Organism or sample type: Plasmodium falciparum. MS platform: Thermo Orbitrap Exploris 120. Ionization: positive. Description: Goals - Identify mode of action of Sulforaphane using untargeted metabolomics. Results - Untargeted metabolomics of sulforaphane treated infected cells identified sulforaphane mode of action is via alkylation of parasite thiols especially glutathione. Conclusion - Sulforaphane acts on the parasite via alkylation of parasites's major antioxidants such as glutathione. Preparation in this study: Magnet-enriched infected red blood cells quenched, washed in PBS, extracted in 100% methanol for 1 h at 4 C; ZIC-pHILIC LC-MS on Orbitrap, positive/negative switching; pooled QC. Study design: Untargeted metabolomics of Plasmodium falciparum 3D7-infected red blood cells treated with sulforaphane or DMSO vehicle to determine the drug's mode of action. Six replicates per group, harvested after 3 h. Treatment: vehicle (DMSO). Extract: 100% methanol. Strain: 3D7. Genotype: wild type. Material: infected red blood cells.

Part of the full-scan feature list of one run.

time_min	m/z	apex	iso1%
6.75	400.244	8.8e5	-
6.75	247.151	7.0e5	-
6.75	229.182	3.1e5	-
6.75	670.319	2.2e5	72
6.76	184.144	2.6e5	-
6.79	72.081	1.1e6	-
6.79	340.273	4.8e5	-
6.81	227.183	3.4e5	-
6.81	213.095	3.2e5	-
6.82	99.055	2.3e5	-
6.84	262.119	3.7e5	-
6.84	300.779	2.7e5	-
6.84	840.575	2.6e5	-
6.84	566.930	2.5e5	-
6.84	229.181	2.3e5	-
6.85	144.982	2.1e6	-
6.85	212.101	3.4e5	-
6.87	340.246	4.3e5	-
6.87	526.874	2.4e5	-
6.87	192.138	2.2e5	-
6.88	321.192	2.4e5	-
6.88	640.905	2.3e5	-
6.90	220.118	6.2e5	-
6.90	628.309	3.2e5	-
6.90	762.859	2.2e5	-
6.91	213.094	3.0e5	-
6.91	210.197	2.4e5	-
6.91	340.240	2.3e5	-
6.93	268.104	7.9e5	-
6.93	90.055	2.5e5	-
6.95	302.676	2.8e5	-
6.96	524.283	8.3e5	24
6.96	251.070	5.1e5	-
6.96	239.114	3.5e5	-
6.98	340.273	4.5e5	-
6.98	387.188	4.0e5	-
6.98	212.102	3.8e5	-
6.98	247.111	2.9e5	-
6.99	612.557	4.6e5	46
6.99	227.183	3.1e5	-
6.99	814.557	2.3e5	-
7.01	262.645	6.6e5	26
7.02	303.153	1.5e6	-
7.02	100.076	3.4e5	-
7.04	279.093	2.4e5	-
7.07	104.071	1.5e6	-
7.07	112.087	1.4e6	-
7.07	166.089	9.3e5	-
7.07	227.170	2.7e5	-
7.07	999.705	2.3e5	-
7.08	462.349	2.0e6	60
7.08	453.327	1.0e6	-
7.08	679.481	5.0e5	-
7.08	513.238	4.5e5	34
7.08	272.161	3.8e5	-
7.08	680.430	2.8e5	-
7.11	501.267	7.2e5	-
7.11	340.244	4.5e5	-
7.11	257.150	4.1e5	-
7.11	629.849	3.0e5	-
7.14	199.217	6.4e5	-
7.16	727.341	1.0e6	-
7.16	235.689	6.6e5	-
7.16	86.060	2.6e5	-
7.17	361.140	4.8e5	-
7.17	213.095	4.5e5	-
7.17	229.182	2.9e5	-
7.17	502.271	2.2e5	-
7.19	81.045	1.8e6	-
7.19	625.323	9.3e5	28
7.19	331.254	2.3e5	-
7.20	463.352	3.8e5	-
7.22	727.842	6.2e5	54
7.22	328.139	2.3e5	-
7.23	276.196	1.2e6	-
7.23	342.265	2.4e5	-
7.23	279.159	2.3e5	-
7.25	104.071	1.4e6	-
7.25	971.673	3.6e5	-
7.25	227.183	3.3e5	-
7.25	72.044	2.8e5	-
7.26	340.273	4.6e5	-
7.26	122.081	2.3e5	-
7.28	374.204	2.5e5	-
7.30	227.655	2.8e5	-
7.31	418.291	6.8e5	-
7.31	227.167	2.8e5	-
7.31	453.376	2.3e5	-
7.33	213.178	2.7e5	-
7.34	423.183	9.5e5	17
7.34	453.364	7.9e5	-
7.34	234.077	5.9e5	-
7.34	128.071	5.6e5	-
7.34	212.102	4.6e5	-
7.34	212.101	4.3e5	-
7.36	136.062	1.5e6	-
7.36	444.246	3.7e5	-
7.36	652.333	2.5e5	-
7.36	236.190	2.4e5	-
7.36	307.212	2.3e5	-
